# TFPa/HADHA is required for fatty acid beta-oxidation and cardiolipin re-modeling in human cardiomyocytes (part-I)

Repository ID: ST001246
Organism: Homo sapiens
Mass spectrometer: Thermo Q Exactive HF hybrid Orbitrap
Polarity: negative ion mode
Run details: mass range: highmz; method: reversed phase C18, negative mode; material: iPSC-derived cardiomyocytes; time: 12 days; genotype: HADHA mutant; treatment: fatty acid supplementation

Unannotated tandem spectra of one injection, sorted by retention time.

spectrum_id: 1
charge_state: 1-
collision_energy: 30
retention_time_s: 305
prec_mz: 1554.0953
mzs: [283.2639, 304.2359, 281.2487, 701.5134, 152.9944, 713.2306, 78.9581, 788.5418, 1464.4928, 419.2589, 713.1046, 908.6548, 437.2725, 186.3497, 218.9441, 79.3273, 73.7758]
intensities: [100, 64, 55, 51, 43, 25, 18, 17, 17, 15, 14, 14, 13, 13, 13, 12, 12]

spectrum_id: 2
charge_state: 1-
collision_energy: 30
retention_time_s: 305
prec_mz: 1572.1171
mzs: [304.2486, 283.2647, 281.2499, 482.5373, 711.1638, 174.3375, 788.5511, 701.5081, 147.4525, 102.5771, 208.9750]
intensities: [100, 92, 30, 23, 21, 21, 20, 19, 19, 18, 17]

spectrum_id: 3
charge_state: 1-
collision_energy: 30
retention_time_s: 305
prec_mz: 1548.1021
mzs: [303.2330, 281.2480, 304.2533, 764.5233, 713.5851, 126.6917, 74.3350, 713.7103, 253.1600, 172.3653, 94.9598, 71.9362, 99.7435]
intensities: [100, 76, 63, 62, 13, 12, 11, 11, 11, 10, 10, 9, 9]

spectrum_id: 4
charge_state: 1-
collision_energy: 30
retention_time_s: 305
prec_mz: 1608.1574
mzs: [304.2502, 305.2501, 303.2328, 750.5475, 152.0245, 768.5599, 125.2395, 312.3296, 82.9942, 565.0787, 88.5893, 340.7645, 188.5596]
intensities: [100, 85, 40, 37, 26, 25, 23, 23, 21, 21, 21, 20, 20]

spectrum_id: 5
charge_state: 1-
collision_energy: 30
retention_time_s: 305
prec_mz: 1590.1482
mzs: [303.2341, 304.2401, 750.5427, 712.7422, 1305.5535, 1498.4624, 208.0045, 423.7527, 87.5978]
intensities: [100, 99, 72, 31, 21, 19, 17, 16, 15]

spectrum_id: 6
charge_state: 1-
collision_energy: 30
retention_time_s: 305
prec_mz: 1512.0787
mzs: [304.2547, 327.2337, 747.5192, 746.5206, 711.2574, 465.7812, 803.5333, 199.9483, 613.7457, 114.9921, 173.0015, 251.9694]
intensities: [100, 83, 51, 33, 30, 29, 29, 23, 22, 22, 22, 21]

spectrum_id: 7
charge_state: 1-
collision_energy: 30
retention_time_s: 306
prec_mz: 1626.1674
mzs: [305.2483, 304.2658, 768.5453, 304.2266, 255.2334, 711.2118, 1461.3939, 610.9504, 275.1337, 216.2572]
intensities: [100, 53, 42, 39, 37, 29, 25, 25, 22, 19]

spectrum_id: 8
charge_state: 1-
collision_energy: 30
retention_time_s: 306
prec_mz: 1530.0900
mzs: [304.2353, 303.2316, 281.2488, 764.5228, 712.6057, 289.3961, 299.5777, 102.8295, 73.1067]
intensities: [100, 88, 81, 39, 31, 21, 20, 18, 16]

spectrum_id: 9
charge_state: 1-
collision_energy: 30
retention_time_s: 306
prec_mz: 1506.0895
mzs: [279.2321, 281.2478, 304.2394, 740.5273, 712.8076, 802.3699, 155.0870, 502.8512, 73.9210, 238.3935, 642.9454, 94.7958, 158.8101, 156.7284, 98.5939]
intensities: [100, 71, 64, 38, 16, 14, 14, 12, 12, 11, 11, 11, 11, 10, 10]

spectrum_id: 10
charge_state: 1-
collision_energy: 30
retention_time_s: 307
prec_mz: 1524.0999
mzs: [279.2319, 740.5265, 281.2491, 304.2651, 711.1985, 1367.2462, 497.9903, 446.7544, 1162.7244, 94.0022, 871.9310, 219.6993, 390.4392, 111.0660, 210.1274, 308.0151, 583.5008, 86.1452]
intensities: [100, 58, 53, 22, 20, 14, 13, 12, 12, 12, 11, 11, 11, 10, 10, 10, 10, 10]

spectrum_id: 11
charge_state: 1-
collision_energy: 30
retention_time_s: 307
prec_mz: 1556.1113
mzs: [304.2629, 304.2224, 772.5277, 426.0284, 799.6674, 372.3445, 78.9576, 713.1044, 214.7763, 296.5137, 76.9891, 498.3383, 76.8313, 94.6641]
intensities: [100, 57, 36, 35, 32, 32, 32, 28, 28, 28, 27, 27, 23, 22]

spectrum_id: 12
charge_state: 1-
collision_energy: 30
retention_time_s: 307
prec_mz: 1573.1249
mzs: [304.2445, 283.2638, 788.5359, 713.1905, 419.2540, 78.9578, 152.9945, 789.5536, 1093.8394, 713.3215, 80.3416, 89.8781, 344.9296, 78.4310, 86.4802]
intensities: [100, 67, 29, 25, 25, 24, 23, 22, 20, 20, 19, 18, 17, 16, 15]

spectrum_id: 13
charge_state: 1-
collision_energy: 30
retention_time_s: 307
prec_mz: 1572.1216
mzs: [283.2649, 304.2596, 152.9947, 281.2493, 78.9577, 701.5096, 711.2543, 1426.0562, 788.5366, 906.9886, 84.3869, 364.1834, 249.7688, 256.4176, 157.3717, 73.2707]
intensities: [100, 52, 44, 27, 22, 19, 18, 16, 16, 15, 12, 12, 12, 12, 12, 11]

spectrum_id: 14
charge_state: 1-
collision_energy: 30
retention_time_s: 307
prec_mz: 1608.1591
mzs: [304.2612, 303.2333, 961.0109, 305.2484, 837.2885, 81.9046, 615.7294, 315.2740, 154.7323, 116.7964, 347.6280, 115.5619]
intensities: [100, 50, 31, 31, 31, 27, 26, 26, 25, 24, 23, 23]

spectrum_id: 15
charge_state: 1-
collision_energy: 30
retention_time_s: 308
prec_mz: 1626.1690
mzs: [304.2401, 305.2497, 1568.3674, 252.0306, 200.3574, 89.2374, 623.7473, 141.3717, 131.4877, 109.2575, 255.2352, 108.3422]
intensities: [100, 25, 24, 22, 21, 20, 20, 19, 18, 18, 18, 18]

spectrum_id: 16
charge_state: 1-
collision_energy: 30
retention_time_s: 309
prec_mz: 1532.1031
mzs: [279.2338, 304.2399, 281.2492, 740.5225, 168.5959, 195.0183, 361.2424, 250.1451, 187.4966]
intensities: [100, 94, 74, 32, 20, 19, 18, 17, 16]

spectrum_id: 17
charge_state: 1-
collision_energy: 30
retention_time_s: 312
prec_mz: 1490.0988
mzs: [303.2323, 722.5143, 304.2378, 436.2811, 712.2048, 712.0776, 992.1755, 679.8439, 597.5439, 913.4918, 912.8799, 80.8893]
intensities: [100, 77, 43, 13, 12, 11, 9, 9, 8, 8, 7, 6]

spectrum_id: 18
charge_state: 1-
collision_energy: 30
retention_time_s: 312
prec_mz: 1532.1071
mzs: [303.2331, 304.2612, 722.5173, 436.2816, 711.1837, 1238.4559, 1322.3132, 764.5280, 1137.5334, 613.7242, 136.4573, 317.8426, 123.6594, 79.0981, 82.5302, 146.9689, 134.2374]
intensities: [100, 27, 26, 16, 14, 14, 14, 13, 13, 12, 12, 12, 12, 11, 11, 10, 10]

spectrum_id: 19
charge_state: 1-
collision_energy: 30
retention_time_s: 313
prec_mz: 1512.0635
mzs: [304.2597, 283.2633, 712.7002, 304.2194, 152.9944, 363.6062, 125.6553, 79.3298, 72.4757, 182.0127, 224.5211, 113.9400, 257.7759]
intensities: [100, 69, 66, 57, 38, 34, 34, 32, 30, 30, 30, 30, 29]

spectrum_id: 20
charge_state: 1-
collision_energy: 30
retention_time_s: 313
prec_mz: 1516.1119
mzs: [303.2330, 304.2366, 722.5120, 436.2872, 309.8401, 277.0948, 126.5318, 80.2769, 369.0192, 953.7776, 81.6841, 336.2041, 124.2252, 239.6318]
intensities: [100, 58, 37, 12, 11, 11, 11, 11, 10, 10, 10, 9, 9, 9]

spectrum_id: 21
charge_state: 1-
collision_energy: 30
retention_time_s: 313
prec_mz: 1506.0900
mzs: [303.2331, 304.2549, 722.5109, 795.1588, 711.2481, 304.2183, 1228.8134, 735.1522, 148.1507, 474.0360, 571.8738, 314.9426, 251.5928, 131.9242, 103.7030]
intensities: [100, 43, 43, 13, 11, 11, 11, 10, 10, 9, 9, 9, 9, 9, 8]

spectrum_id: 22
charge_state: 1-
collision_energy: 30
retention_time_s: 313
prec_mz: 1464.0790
mzs: [303.2321, 304.2631, 723.5186, 712.1950, 1074.2963, 781.9219, 98.1074, 205.9211, 690.1704, 629.2513, 288.9408]
intensities: [100, 75, 45, 27, 23, 23, 23, 22, 22, 20, 19]

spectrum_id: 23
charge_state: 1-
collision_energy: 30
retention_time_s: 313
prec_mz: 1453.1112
mzs: [303.2334, 722.5118, 436.2842, 304.2544, 259.2424, 78.9575, 418.2735, 366.2772, 711.1646, 196.0358, 436.9958, 1070.8306, 75.9822]
intensities: [100, 75, 23, 14, 8, 7, 7, 6, 6, 6, 5, 5, 4]

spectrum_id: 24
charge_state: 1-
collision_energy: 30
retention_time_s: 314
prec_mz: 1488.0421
mzs: [303.2326, 304.2542, 722.5205, 255.2349, 329.2480, 436.2842, 680.4915, 261.0362, 124.9013, 73.9071]
intensities: [100, 90, 38, 27, 23, 22, 21, 20, 19, 18]

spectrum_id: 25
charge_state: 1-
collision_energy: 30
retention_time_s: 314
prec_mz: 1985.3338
mzs: [87.0076, 290.0876, 304.2350, 1261.8184, 1262.8274, 1061.2629, 836.5467, 793.4172, 313.0689, 1120.8689, 85.7280, 116.5929, 97.2200, 161.8326, 150.6504, 250.6609, 73.2794]
intensities: [100, 77, 58, 28, 25, 21, 20, 20, 20, 19, 18, 18, 18, 18, 17, 17, 15]

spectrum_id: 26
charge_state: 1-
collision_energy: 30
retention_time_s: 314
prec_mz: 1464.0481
mzs: [304.2502, 303.2343, 722.5119, 740.5208, 523.2370, 712.3679, 305.2515, 842.8420, 171.8229, 451.2752]
intensities: [100, 96, 77, 30, 27, 26, 24, 22, 21, 19]

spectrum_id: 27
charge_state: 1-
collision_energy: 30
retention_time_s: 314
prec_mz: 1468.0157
mzs: [303.2340, 722.5062, 304.2590, 711.2308, 723.5230, 1145.4353, 1310.4655, 570.4387, 164.1816]
intensities: [100, 78, 31, 26, 24, 23, 23, 21, 19]

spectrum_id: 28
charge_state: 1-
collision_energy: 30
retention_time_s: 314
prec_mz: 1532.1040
mzs: [303.2328, 722.5118, 304.2356, 436.2787, 1140.7924, 203.0638, 727.1266, 78.8411, 914.5390, 84.9268, 215.3991]
intensities: [100, 70, 33, 8, 7, 7, 7, 7, 6, 6, 6]

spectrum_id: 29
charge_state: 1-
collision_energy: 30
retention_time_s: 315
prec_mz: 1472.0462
mzs: [303.2332, 329.2498, 304.2505, 748.5353, 722.5112, 711.1656, 1390.5309, 436.2823, 83.1033, 228.7683]
intensities: [100, 66, 59, 48, 22, 16, 16, 15, 14, 14]

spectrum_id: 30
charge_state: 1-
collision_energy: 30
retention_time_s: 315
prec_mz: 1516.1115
mzs: [303.2323, 722.5110, 304.2292, 723.5197, 304.2622, 436.2827, 712.7468, 619.4390, 1350.3118, 989.4070, 619.3326, 237.6040, 270.3606, 125.7558, 167.4910, 206.4707, 151.4173, 84.3844]
intensities: [100, 44, 16, 16, 12, 12, 9, 8, 8, 8, 8, 7, 7, 7, 7, 7, 7, 7]

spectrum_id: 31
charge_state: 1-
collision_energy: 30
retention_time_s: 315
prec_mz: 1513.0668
mzs: [304.2316, 283.2656, 711.1886, 78.9579, 152.9952, 782.4606, 281.2502, 304.2671, 214.9016, 105.8111, 188.4214, 73.0991, 167.4811, 115.4247, 167.4570, 349.8798, 126.7332]
intensities: [100, 54, 44, 37, 32, 32, 31, 30, 29, 29, 29, 27, 27, 26, 26, 26, 23]

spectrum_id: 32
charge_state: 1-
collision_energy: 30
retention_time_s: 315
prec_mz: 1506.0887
mzs: [303.2325, 722.5142, 304.2621, 436.2829, 304.2224, 712.5892, 668.7784, 845.7804, 175.4220, 563.1158, 95.7677, 111.1022, 75.4054, 133.6312, 100.6101]
intensities: [100, 89, 26, 15, 13, 10, 8, 8, 8, 7, 7, 7, 6, 6, 5]

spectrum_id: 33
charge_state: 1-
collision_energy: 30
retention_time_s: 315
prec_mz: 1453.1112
mzs: [303.2329, 722.5137, 436.2834, 259.2430, 78.9576, 418.2720, 304.2447, 196.0377, 140.0105, 239.2369, 205.1957]
intensities: [100, 59, 16, 8, 5, 4, 3, 3, 2, 1, 1]

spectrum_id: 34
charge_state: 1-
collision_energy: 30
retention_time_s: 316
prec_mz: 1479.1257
mzs: [304.2498, 748.5232, 303.2345, 329.2491, 147.1593, 546.8433, 711.2628, 671.2013]
intensities: [100, 98, 80, 42, 25, 25, 24, 22]

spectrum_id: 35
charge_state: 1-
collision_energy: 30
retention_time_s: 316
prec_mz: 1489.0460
mzs: [304.2401, 303.2324, 466.9024, 510.7367, 170.0351]
intensities: [100, 37, 22, 21, 20]

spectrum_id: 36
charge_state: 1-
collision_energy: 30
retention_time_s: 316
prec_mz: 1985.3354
mzs: [304.2548, 87.0076, 290.0872, 712.6229, 1639.7465, 1851.8654, 492.4580, 1262.8063, 199.5167, 577.3010, 340.2510, 262.4067, 122.5971, 73.2984, 130.9635, 171.5644, 126.3560, 104.4416]
intensities: [100, 65, 45, 36, 24, 23, 23, 21, 20, 20, 20, 20, 20, 17, 17, 17, 17, 16]

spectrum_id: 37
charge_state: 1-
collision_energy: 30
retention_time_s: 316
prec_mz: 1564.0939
mzs: [304.2633, 753.5426, 711.2035, 351.0050, 143.6479, 283.2658, 810.1250, 499.8510, 136.0131, 174.7079, 184.8675, 111.5189, 116.7946]
intensities: [100, 63, 61, 49, 49, 48, 48, 45, 44, 43, 43, 39, 38]

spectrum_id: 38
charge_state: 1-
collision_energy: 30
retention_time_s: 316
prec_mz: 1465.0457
mzs: [304.2473, 713.0850, 303.2327, 723.5019, 337.0432, 295.6907, 1216.1941, 613.9074, 116.0072]
intensities: [100, 27, 24, 23, 20, 19, 18, 16, 16]

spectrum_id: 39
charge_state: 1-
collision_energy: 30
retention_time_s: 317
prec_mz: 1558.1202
mzs: [303.2326, 304.2377, 748.5257, 713.5822, 329.2494, 304.2733, 377.7293, 1027.7697, 1294.2129, 244.2455, 883.0619, 74.7667]
intensities: [100, 67, 55, 20, 15, 13, 13, 13, 12, 12, 12, 10]

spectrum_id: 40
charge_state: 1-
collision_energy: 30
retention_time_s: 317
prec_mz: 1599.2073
mzs: [715.5855, 304.2543, 168.0411, 78.9577, 1341.0042, 754.5977, 516.9905, 401.7384, 293.7682, 121.6489, 218.1823, 128.3794]
intensities: [100, 53, 17, 16, 14, 14, 13, 13, 12, 12, 12, 11]

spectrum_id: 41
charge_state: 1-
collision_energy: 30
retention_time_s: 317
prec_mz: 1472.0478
mzs: [303.2329, 722.5144, 748.5289, 329.2489, 436.2844, 259.2432, 462.2986, 78.9578, 196.0380, 418.2729, 140.0105, 304.2399, 205.1951, 444.2896]
intensities: [100, 37, 33, 14, 9, 7, 7, 6, 4, 4, 3, 3, 1, 1]

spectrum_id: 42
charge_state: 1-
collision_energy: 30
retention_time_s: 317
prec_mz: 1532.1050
mzs: [303.2332, 722.5142, 436.2822, 748.5278, 78.9578, 304.2300, 304.2666, 259.2431, 711.2407, 418.2748, 140.0111, 303.2731, 329.2477, 196.0362, 115.8666, 98.4216, 103.2598]
intensities: [100, 52, 14, 11, 7, 6, 3, 3, 3, 3, 3, 3, 2, 2, 2, 2, 2]

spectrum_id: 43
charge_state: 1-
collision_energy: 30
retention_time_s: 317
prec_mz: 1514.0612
mzs: [304.2549, 790.5463, 303.2323, 722.5206, 712.2267, 281.2484, 378.5927, 640.8786, 1209.4746, 578.5394, 111.1277, 329.2510, 202.1198, 191.3935, 127.9850]
intensities: [100, 73, 34, 34, 31, 24, 23, 23, 23, 22, 22, 21, 20, 19, 17]

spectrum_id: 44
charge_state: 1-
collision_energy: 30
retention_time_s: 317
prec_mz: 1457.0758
mzs: [303.2330, 304.2372, 722.5117, 723.5172, 436.2842, 712.4467, 78.9580, 418.2735, 259.2446, 477.9427]
intensities: [100, 54, 40, 39, 19, 7, 6, 5, 4, 4]

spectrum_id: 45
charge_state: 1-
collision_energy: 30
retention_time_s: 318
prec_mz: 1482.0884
mzs: [303.2334, 748.5302, 749.5361, 304.2344, 329.2505, 462.2997, 259.2425, 711.2006, 426.2263, 800.7525, 339.9063, 389.3896]
intensities: [100, 54, 44, 42, 18, 8, 8, 8, 5, 5, 5, 4]

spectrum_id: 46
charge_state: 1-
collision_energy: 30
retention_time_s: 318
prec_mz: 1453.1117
mzs: [303.2332, 722.5142, 436.2844, 304.2597, 712.6068, 659.7536, 179.8691]
intensities: [100, 86, 21, 18, 6, 4, 4]

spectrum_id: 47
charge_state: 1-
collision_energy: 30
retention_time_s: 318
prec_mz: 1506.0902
mzs: [304.2367, 303.2332, 713.4726, 886.8483, 172.2143, 70.5279, 136.5766, 339.2372]
intensities: [100, 39, 37, 20, 19, 18, 17, 17]

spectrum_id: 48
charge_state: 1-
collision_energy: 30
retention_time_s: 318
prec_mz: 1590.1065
mzs: [304.2299, 712.9800, 304.2692, 644.6773, 143.5629, 252.4377, 110.9306, 251.5709, 101.2644, 254.7721, 198.3167, 79.9855, 205.8415, 110.7123]
intensities: [100, 98, 96, 31, 31, 30, 30, 29, 28, 28, 27, 27, 26, 26]

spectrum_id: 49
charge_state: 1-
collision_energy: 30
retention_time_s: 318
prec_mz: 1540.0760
mzs: [304.2392, 748.5323, 711.2687, 713.1786, 1502.2943, 259.0372, 454.8916, 180.1111, 163.6254, 283.0725, 74.7167]
intensities: [100, 32, 22, 21, 19, 19, 18, 18, 17, 16, 14]

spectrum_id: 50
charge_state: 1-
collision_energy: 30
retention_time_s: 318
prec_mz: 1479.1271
mzs: [748.5300, 303.2330, 304.2490, 462.2995, 711.0773, 329.2494, 1395.9490, 1078.0959, 452.8419, 1024.4193, 259.2409, 210.1894]
intensities: [100, 94, 29, 13, 9, 7, 7, 7, 6, 6, 6, 6]

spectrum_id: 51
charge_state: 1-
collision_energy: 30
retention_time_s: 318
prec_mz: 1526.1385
mzs: [255.2329, 256.2372, 718.5428, 719.5428, 304.2560, 777.1434, 227.5558, 1389.2869, 419.8141, 112.0321, 224.0708, 708.5420, 140.8315, 76.5819]
intensities: [100, 28, 22, 19, 8, 2, 2, 2, 2, 2, 2, 2, 2, 2]

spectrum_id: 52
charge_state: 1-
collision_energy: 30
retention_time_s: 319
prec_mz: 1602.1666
mzs: [255.2324, 304.2290, 304.2693, 331.2643, 713.3677, 794.5725, 1111.4110, 381.5462, 180.9315, 706.5785, 117.4463, 308.7580, 131.0087, 185.4293, 73.7962, 76.2697]
intensities: [100, 42, 26, 25, 23, 20, 15, 14, 14, 14, 13, 13, 13, 13, 12, 12]

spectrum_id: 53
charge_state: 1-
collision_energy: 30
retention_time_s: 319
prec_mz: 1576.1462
mzs: [255.2333, 304.2279, 712.8118, 245.9149, 283.2669, 768.5614, 250.1881, 110.7359, 78.9579, 291.8828, 145.6651, 233.7441, 117.0003, 97.3717, 167.7625, 163.0689, 130.7467, 164.0122]
intensities: [100, 59, 46, 32, 30, 30, 28, 28, 28, 28, 27, 27, 27, 27, 26, 26, 25, 23]

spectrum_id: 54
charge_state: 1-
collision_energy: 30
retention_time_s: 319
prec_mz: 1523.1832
mzs: [715.5800, 711.2308, 283.2638, 910.4654, 650.5878, 134.4847]
intensities: [100, 32, 21, 19, 19, 17]

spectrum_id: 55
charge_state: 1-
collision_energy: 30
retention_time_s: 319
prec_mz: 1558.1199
mzs: [303.2331, 748.5283, 304.2315, 712.1985, 82.4945, 1275.2893, 98.6754, 259.2449, 184.9616, 116.3881]
intensities: [100, 52, 48, 22, 15, 13, 12, 12, 11, 10]

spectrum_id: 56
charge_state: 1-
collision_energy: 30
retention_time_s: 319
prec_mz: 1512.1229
mzs: [255.2330, 304.2296, 718.5343, 304.2700, 719.5430, 713.2603, 256.2358, 1453.5867, 354.9542, 307.3075, 166.0107, 296.5560, 178.8638, 166.6742, 134.6021]
intensities: [100, 28, 18, 18, 18, 17, 14, 12, 10, 9, 9, 9, 9, 8, 8]

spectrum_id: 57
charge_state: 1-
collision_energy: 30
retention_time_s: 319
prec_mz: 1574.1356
mzs: [283.2650, 840.5760, 304.2364, 753.5427, 152.9953, 711.2534, 78.9581, 928.3853, 419.2557, 166.7061, 728.5632, 74.7198, 117.2429, 85.9676, 194.6231, 100.6212, 654.0982, 443.4444]
intensities: [100, 66, 63, 54, 31, 19, 18, 16, 16, 16, 15, 15, 14, 14, 14, 13, 13, 13]

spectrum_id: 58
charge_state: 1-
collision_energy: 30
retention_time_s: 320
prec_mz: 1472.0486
mzs: [303.2336, 304.2342, 748.5285, 722.5101, 436.2877, 462.2989, 259.2422, 712.3047, 1438.9689, 373.2408, 1052.5577, 162.9821]
intensities: [100, 28, 27, 25, 10, 9, 9, 7, 7, 6, 6, 5]

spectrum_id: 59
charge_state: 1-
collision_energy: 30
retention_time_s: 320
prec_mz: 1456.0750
mzs: [303.2325, 722.5099, 304.2639, 304.2275, 712.8076, 436.2834, 1073.1111, 1393.8528, 320.8426, 467.4995, 1085.4639, 212.0399, 888.7866]
intensities: [100, 64, 29, 17, 17, 13, 12, 11, 10, 10, 9, 9, 8]

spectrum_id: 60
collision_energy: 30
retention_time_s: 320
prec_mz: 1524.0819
mzs: [304.2537, 329.2482, 712.8481, 303.2336, 78.9579, 748.5184, 838.4846, 77.8588, 431.3258, 81.9583, 151.3517]
intensities: [100, 74, 48, 39, 26, 26, 20, 19, 19, 18, 16]

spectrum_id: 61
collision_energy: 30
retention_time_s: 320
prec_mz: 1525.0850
mzs: [304.2310, 304.2712, 329.2497, 711.2374, 1239.0032, 303.2343, 757.6982, 1520.9562, 473.0828, 97.8291, 78.9577, 153.0212, 105.0685, 169.8563, 420.7877]
intensities: [100, 57, 51, 45, 37, 30, 29, 29, 29, 27, 27, 26, 26, 26, 25]

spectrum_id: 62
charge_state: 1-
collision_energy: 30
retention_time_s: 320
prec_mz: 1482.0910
mzs: [303.2330, 748.5297, 462.3005, 259.2435, 444.2881, 78.9577, 196.0376, 304.2302, 304.2709, 748.6832, 140.0110, 303.2041, 265.2536, 303.1922, 329.2498, 975.1854]
intensities: [100, 54, 15, 7, 6, 5, 4, 3, 2, 2, 2, 2, 2, 1, 1, 1]

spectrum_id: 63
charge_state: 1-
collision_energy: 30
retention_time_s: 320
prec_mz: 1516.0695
mzs: [304.2552, 303.2326, 305.2488, 335.2647, 889.3228, 255.2343, 522.1450, 1423.6249, 86.7823]
intensities: [100, 54, 35, 32, 25, 25, 24, 23, 22]

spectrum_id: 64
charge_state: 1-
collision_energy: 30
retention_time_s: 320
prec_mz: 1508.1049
mzs: [303.2323, 748.5278, 304.2438, 774.5417, 329.2478, 462.3011, 713.1262, 326.1451, 374.1128, 363.3402, 1303.7158, 75.0317]
intensities: [100, 95, 56, 49, 48, 15, 15, 14, 12, 11, 11, 9]

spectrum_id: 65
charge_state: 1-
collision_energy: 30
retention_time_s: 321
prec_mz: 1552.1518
mzs: [255.2331, 281.2477, 744.5561, 718.5374, 304.2293, 304.2681, 713.8468, 93.5590, 769.2430, 1188.2168, 224.9016, 1012.4802, 104.8026, 407.4607, 108.4198, 101.0548, 724.1868, 265.3697]
intensities: [100, 56, 40, 32, 25, 15, 13, 10, 8, 8, 8, 8, 8, 8, 7, 7, 7, 7]

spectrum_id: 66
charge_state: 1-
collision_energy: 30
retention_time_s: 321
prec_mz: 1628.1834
mzs: [304.2534, 255.2324, 281.2473, 331.2642, 696.6638, 72.0958, 140.2213, 93.2571]
intensities: [100, 40, 24, 21, 20, 19, 17, 16]

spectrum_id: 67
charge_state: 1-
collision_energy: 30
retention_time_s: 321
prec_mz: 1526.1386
mzs: [255.2330, 718.5402, 168.0430, 480.3087, 304.2550, 224.0691, 79.8375]
intensities: [100, 38, 3, 3, 2, 1, 1]

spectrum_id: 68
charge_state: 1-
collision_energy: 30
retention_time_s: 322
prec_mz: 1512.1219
mzs: [255.2323, 304.2411, 718.5359, 713.3522, 197.4970, 352.5910, 404.4062, 546.9866, 256.8115, 97.5182, 84.9195, 101.1181]
intensities: [100, 44, 36, 9, 9, 8, 8, 7, 7, 7, 6, 6]

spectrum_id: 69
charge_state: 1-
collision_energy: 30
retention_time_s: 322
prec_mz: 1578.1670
mzs: [281.2484, 255.2329, 744.5555, 304.2328, 712.9615, 427.9672, 111.8569, 404.2317, 362.3058, 437.9134, 260.8760, 445.4644, 923.7556, 127.4269, 143.6936, 107.6557, 88.0594, 154.5069]
intensities: [100, 87, 73, 19, 7, 6, 4, 4, 4, 4, 4, 4, 4, 4, 4, 4, 4, 4]

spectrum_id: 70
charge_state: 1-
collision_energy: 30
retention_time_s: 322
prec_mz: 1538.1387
mzs: [255.2328, 281.2495, 718.5470, 304.2267, 304.2671, 744.5542, 712.2083, 1210.3293, 1467.0430, 923.5546, 344.8250, 575.8451, 764.3036, 884.8473, 75.7209, 96.1405, 224.3229, 102.9641]
intensities: [100, 46, 33, 17, 16, 15, 12, 10, 9, 9, 9, 8, 8, 8, 8, 8, 8, 8]

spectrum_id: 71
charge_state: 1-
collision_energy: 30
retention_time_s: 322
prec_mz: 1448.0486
mzs: [304.2336, 279.2327, 711.2239, 304.2722, 303.2341, 173.8872, 195.1297, 93.8729, 359.1750]
intensities: [100, 87, 38, 38, 30, 26, 23, 22, 21]

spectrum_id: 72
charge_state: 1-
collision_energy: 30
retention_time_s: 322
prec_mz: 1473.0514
mzs: [304.2405, 303.2310, 713.1567, 613.6108, 1385.6877, 404.7709, 132.0048, 191.8805]
intensities: [100, 25, 22, 19, 16, 15, 15, 14]

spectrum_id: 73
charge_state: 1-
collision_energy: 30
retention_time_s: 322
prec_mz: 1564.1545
mzs: [281.2494, 255.2319, 304.2542, 744.5599, 745.5594, 712.3763, 256.2350, 282.2532, 255.2062, 554.4871, 201.3086, 724.3908, 131.5415, 87.1932, 272.2079, 240.8386, 1194.1405, 92.0779]
intensities: [100, 89, 67, 29, 27, 17, 15, 15, 15, 14, 14, 14, 13, 13, 12, 12, 12, 12]

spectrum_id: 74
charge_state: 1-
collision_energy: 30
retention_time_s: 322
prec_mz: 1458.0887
mzs: [279.2325, 698.5093, 304.2639, 711.1819, 304.2236, 276.7304, 1305.0084, 123.8586, 1299.0721, 333.2064, 102.0037, 99.9018]
intensities: [100, 74, 25, 25, 23, 15, 14, 13, 13, 12, 12, 11]
